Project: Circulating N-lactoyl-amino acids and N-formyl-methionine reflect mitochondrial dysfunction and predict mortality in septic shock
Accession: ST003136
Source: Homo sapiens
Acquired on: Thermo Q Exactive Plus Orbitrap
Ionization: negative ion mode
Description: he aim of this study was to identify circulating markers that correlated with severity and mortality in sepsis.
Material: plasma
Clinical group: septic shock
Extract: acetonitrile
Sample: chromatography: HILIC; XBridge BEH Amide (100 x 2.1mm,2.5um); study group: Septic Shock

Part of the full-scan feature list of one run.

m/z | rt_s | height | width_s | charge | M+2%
513.778 | 156 | 1.5e5 | 9 | - | -
195.114 | 156 | 1.4e5 | 9 | - | -
181.087 | 156 | 1.4e5 | 13 | - | -
99.045 | 156 | 1.3e5 | 33 | - | -
181.051 | 156 | 1.3e5 | 14 | - | -
230.049 | 156 | 1.3e5 | 11 | - | -
532.170 | 156 | 1.2e5 | 12 | - | -
427.180 | 156 | 1.2e5 | 11 | - | -
319.191 | 156 | 1.2e5 | 8 | - | -
162.023 | 156 | 1.0e5 | 7 | - | -
625.359 | 156 | 1.0e5 | 14 | - | -
201.077 | 156 | 9.8e4 | 18 | - | -
119.046 | 156 | 9.7e4 | 9 | - | -
155.071 | 156 | 9.6e4 | 14 | - | -
243.160 | 156 | 5.6e4 | 12 | - | -
616.184 | 157 | 4.9e5 | 15 | 1 | -
189.113 | 157 | 4.8e5 | 11 | - | -
201.113 | 157 | 4.6e5 | 13 | - | -
505.032 | 157 | 4.0e5 | 11 | 1 | 28
546.178 | 157 | 3.3e5 | 9 | 1 | -
88.004 | 157 | 3.2e5 | 9 | - | -
443.168 | 157 | 3.0e5 | 8 | - | -
529.149 | 157 | 2.3e5 | 20 | - | -
97.030 | 157 | 2.2e5 | 15 | - | -
122.976 | 157 | 1.8e5 | 31 | - | -
86.999 | 157 | 1.8e5 | 5 | - | -
343.651 | 157 | 1.8e5 | 7 | - | -
429.195 | 157 | 1.7e5 | 11 | - | -
138.020 | 157 | 1.5e5 | 12 | - | -
463.174 | 157 | 1.4e5 | 9 | - | -
343.070 | 157 | 1.3e5 | 9 | - | -
115.944 | 157 | 1.3e5 | 11 | - | -
247.200 | 157 | 1.3e5 | 7 | - | -
349.078 | 157 | 1.2e5 | 8 | - | -
497.276 | 157 | 1.2e5 | 15 | - | -
262.621 | 157 | 1.1e5 | 11 | - | -
102.020 | 157 | 1.1e5 | 18 | - | -
243.013 | 157 | 9.4e4 | 7 | - | -
499.292 | 157 | 9.3e4 | 6 | - | -
169.051 | 157 | 9.1e4 | 13 | - | -
